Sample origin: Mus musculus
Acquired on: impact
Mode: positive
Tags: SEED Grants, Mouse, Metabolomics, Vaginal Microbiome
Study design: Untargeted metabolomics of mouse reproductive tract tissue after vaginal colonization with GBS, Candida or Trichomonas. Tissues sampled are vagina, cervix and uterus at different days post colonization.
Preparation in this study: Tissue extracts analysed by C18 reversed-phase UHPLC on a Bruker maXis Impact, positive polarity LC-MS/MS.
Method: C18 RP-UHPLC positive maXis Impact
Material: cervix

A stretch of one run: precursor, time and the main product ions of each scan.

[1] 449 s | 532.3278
#M/Z | rel. int.
102.0912 | 0.09
311.2955 | 1.00
312.2998 | 0.23
408.3477 | 0.07
532.3286 | 0.33

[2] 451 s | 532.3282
#M/Z | rel. int.
102.0916 | 0.10
311.2952 | 1.00
312.2987 | 0.25
408.3462 | 0.07
532.3281 | 0.31

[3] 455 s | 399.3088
#M/Z | rel. int.
217.1057 | 0.01
297.2809 | 0.03
298.2785 | 0.01
311.1874 | 0.01
311.2962 | 0.01
329.1990 | 0.03
330.2036 | 0.01
335.1902 | 0.01
347.2174 | 0.02
351.2731 | 0.02
368.8706 | 0.01
379.3009 | 0.01
399.3090 | 1.00

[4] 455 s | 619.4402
#M/Z | rel. int.
289.9431 | 0.03
329.9584 | 0.03
331.9537 | 0.09
351.9603 | 0.06
373.9613 | 0.03
391.9775 | 0.04
393.9718 | 0.12
413.9763 | 0.09
415.9727 | 0.09
455.9885 | 0.13
457.9839 | 0.04
475.9978 | 0.13
477.9888 | 0.26
540.0052 | 0.76
541.0045 | 0.05
558.0175 | 0.27
619.4396 | 1.00

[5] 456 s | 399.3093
#M/Z | rel. int.
145.1046 | 0.02
154.9430 | 0.01
173.0969 | 0.01
175.0195 | 0.02
197.1314 | 0.02
297.2801 | 0.03
311.1931 | 0.03
311.2967 | 0.02
329.1980 | 0.03
351.2701 | 0.03
351.3079 | 0.02
379.3076 | 0.01
397.3261 | 0.01
399.3088 | 1.00

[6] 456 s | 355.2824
#M/Z | rel. int.
184.0741 | 0.05
199.0639 | 0.05
247.0931 | 0.05
283.2042 | 0.04
285.1811 | 0.06
297.2783 | 0.04
303.1830 | 0.15
304.1922 | 0.04
311.1883 | 0.04
317.1796 | 0.09
329.2015 | 0.05
335.1886 | 0.16
355.2823 | 1.00

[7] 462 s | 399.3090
#M/Z | rel. int.
311.2959 | 1.00
312.3002 | 0.22
399.3090 | 0.55

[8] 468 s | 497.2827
#M/Z | rel. int.
184.0736 | 0.05
277.0981 | 0.05
322.3490 | 0.05
362.2418 | 0.04
371.2465 | 0.07
371.7499 | 0.04
441.2169 | 0.16
442.2231 | 0.04
497.2824 | 1.00

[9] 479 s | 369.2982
#M/Z | rel. int.
311.2945 | 0.21
338.2102 | 0.06
339.2164 | 0.04
341.1982 | 0.08
369.2996 | 1.00

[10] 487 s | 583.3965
#M/Z | rel. int.
519.2623 | 0.05
520.2684 | 0.02
558.0160 | 0.03
583.3949 | 1.00

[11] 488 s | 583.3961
#M/Z | rel. int.
184.0750 | 0.04
519.2611 | 0.04
558.0109 | 0.04
581.3607 | 0.03
583.3931 | 1.00

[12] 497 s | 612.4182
#M/Z | rel. int.
612.3224 | 0.02
612.4143 | 1.00
612.9163 | 0.61

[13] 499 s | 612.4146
#M/Z | rel. int.
184.0688 | 0.03
301.2107 | 0.16
302.2157 | 0.03
331.1945 | 0.02
339.2850 | 0.04
340.2895 | 0.04
567.2802 | 0.02
591.4258 | 0.02
609.3755 | 0.03
610.3909 | 0.02
612.4144 | 1.00

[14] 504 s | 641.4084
#M/Z | rel. int.
146.9832 | 0.02
301.2114 | 0.08
302.2138 | 0.02
365.2984 | 0.02
638.3945 | 0.02
638.4645 | 0.03
639.3927 | 0.24
639.4724 | 0.01
641.4086 | 1.00

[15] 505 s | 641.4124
#M/Z | rel. int.
184.0716 | 0.02
362.2603 | 0.03
371.2677 | 0.07
371.7652 | 0.03
380.2707 | 0.02
380.7702 | 0.02
638.3807 | 0.03
639.3029 | 0.02
639.3893 | 0.19
641.4085 | 1.00

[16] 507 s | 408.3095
#M/Z | rel. int.
138.0576 | 0.06
250.1779 | 0.10
251.1825 | 0.05
264.2700 | 0.09
265.2743 | 0.04
282.2834 | 0.05
284.2654 | 0.04
311.2927 | 0.06
318.2728 | 0.05
321.2106 | 0.12
339.2212 | 1.00
340.2223 | 0.25
341.2285 | 0.05
357.2302 | 0.43
358.2352 | 0.12
360.3246 | 0.11
378.3016 | 0.08
406.3336 | 0.08

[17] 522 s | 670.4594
#M/Z | rel. int.
184.0726 | 0.09
670.4584 | 1.00

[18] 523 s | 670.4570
#M/Z | rel. int.
184.0740 | 0.03
280.1944 | 0.02
389.2601 | 0.02
670.4586 | 1.00

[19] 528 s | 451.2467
#M/Z | rel. int.
198.9651 | 0.14
451.2462 | 1.00

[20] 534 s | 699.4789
#M/Z | rel. int.
184.0743 | 1.00
226.9511 | 0.06
699.4787 | 0.64

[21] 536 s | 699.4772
#M/Z | rel. int.
184.0737 | 0.63
226.9553 | 0.04
699.4771 | 1.00

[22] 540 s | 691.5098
#M/Z | rel. int.
117.0916 | 0.03
184.0729 | 0.09
185.0820 | 0.02
226.9562 | 0.02
339.3004 | 0.02
353.2303 | 0.05
409.2488 | 0.03
505.3390 | 0.03
688.4752 | 0.06
689.3675 | 0.02
689.4855 | 0.13
691.5126 | 1.00

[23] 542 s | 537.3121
#M/Z | rel. int.
264.2712 | 0.04
265.9652 | 0.04
537.3100 | 1.00

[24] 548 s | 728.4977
#M/Z | rel. int.
146.9826 | 0.05
184.0743 | 0.26
186.1272 | 0.03
341.3021 | 0.04
361.2817 | 0.04
362.2808 | 0.03
390.8598 | 0.03
542.4866 | 0.09
543.4896 | 0.04
544.4977 | 0.05
585.4941 | 0.05
589.4819 | 0.04
666.4857 | 0.07
667.4951 | 0.05
668.4993 | 0.07
669.4976 | 0.03
725.4313 | 0.03
725.5110 | 0.08
725.8300 | 0.07
726.1696 | 0.03
726.5549 | 0.04
728.4992 | 1.00

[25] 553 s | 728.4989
#M/Z | rel. int.
86.0968 | 0.02
146.9826 | 0.05
184.0739 | 0.10
339.2917 | 0.02
361.2731 | 0.03
362.2797 | 0.04
395.3172 | 0.02
542.4974 | 0.04
544.5131 | 0.03
585.4933 | 0.03
589.4891 | 0.02
666.4895 | 0.05
667.4797 | 0.03
668.4926 | 0.05
669.4565 | 0.02
725.4965 | 0.04
725.5663 | 0.03
725.8373 | 0.07
726.1697 | 0.03
726.5074 | 0.02
726.5619 | 0.02
728.4988 | 1.00

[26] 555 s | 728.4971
#M/Z | rel. int.
146.9817 | 0.11
184.0738 | 0.25
277.2184 | 0.03
339.2880 | 0.05
361.2747 | 0.06
362.2794 | 0.05
365.2617 | 0.03
523.4727 | 0.04
542.4859 | 0.07
544.5054 | 0.05
545.5014 | 0.03
585.4963 | 0.05
586.5277 | 0.03
666.4814 | 0.08
667.4893 | 0.05
668.5011 | 0.10
669.4965 | 0.04
725.5053 | 0.09
725.8257 | 0.08
726.1718 | 0.10
726.4957 | 0.03
728.4992 | 1.00

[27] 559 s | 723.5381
#M/Z | rel. int.
146.9820 | 0.38
158.9637 | 0.06
184.0744 | 0.22
203.1790 | 0.07
279.2663 | 0.09
361.2765 | 0.20
364.2615 | 0.06
451.2449 | 0.10
518.4951 | 0.06
540.4775 | 1.00
541.4765 | 0.40
542.4869 | 0.16
585.5231 | 0.07
664.3843 | 0.07
664.4673 | 0.88
665.4752 | 0.43
666.4742 | 0.15
667.4863 | 0.06
668.4571 | 0.06
698.1268 | 0.07
698.7808 | 0.11
723.5380 | 0.59

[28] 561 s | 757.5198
#M/Z | rel. int.
86.0966 | 0.02
146.9816 | 0.06
184.0738 | 0.22
601.5170 | 0.02
615.5047 | 0.03
617.4926 | 0.02
618.5146 | 0.02
619.4452 | 0.02
701.4638 | 0.02
744.5046 | 0.02
754.5345 | 0.04
755.4994 | 0.03
755.5466 | 0.02
757.5187 | 1.00

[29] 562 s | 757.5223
#M/Z | rel. int.
146.9821 | 0.04
157.1033 | 0.02
164.0079 | 0.01
184.0736 | 0.15
185.0823 | 0.01
389.2501 | 0.02
571.4783 | 0.02
601.5142 | 0.02
602.5244 | 0.02
617.5115 | 0.02
695.4710 | 0.02
754.5153 | 0.02
755.5109 | 0.02
757.5195 | 1.00

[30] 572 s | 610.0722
#M/Z | rel. int.
104.1070 | 0.28
158.9633 | 0.10
184.0733 | 1.00
200.9550 | 0.14
283.2651 | 0.05
608.4648 | 0.37
610.0723 | 0.87
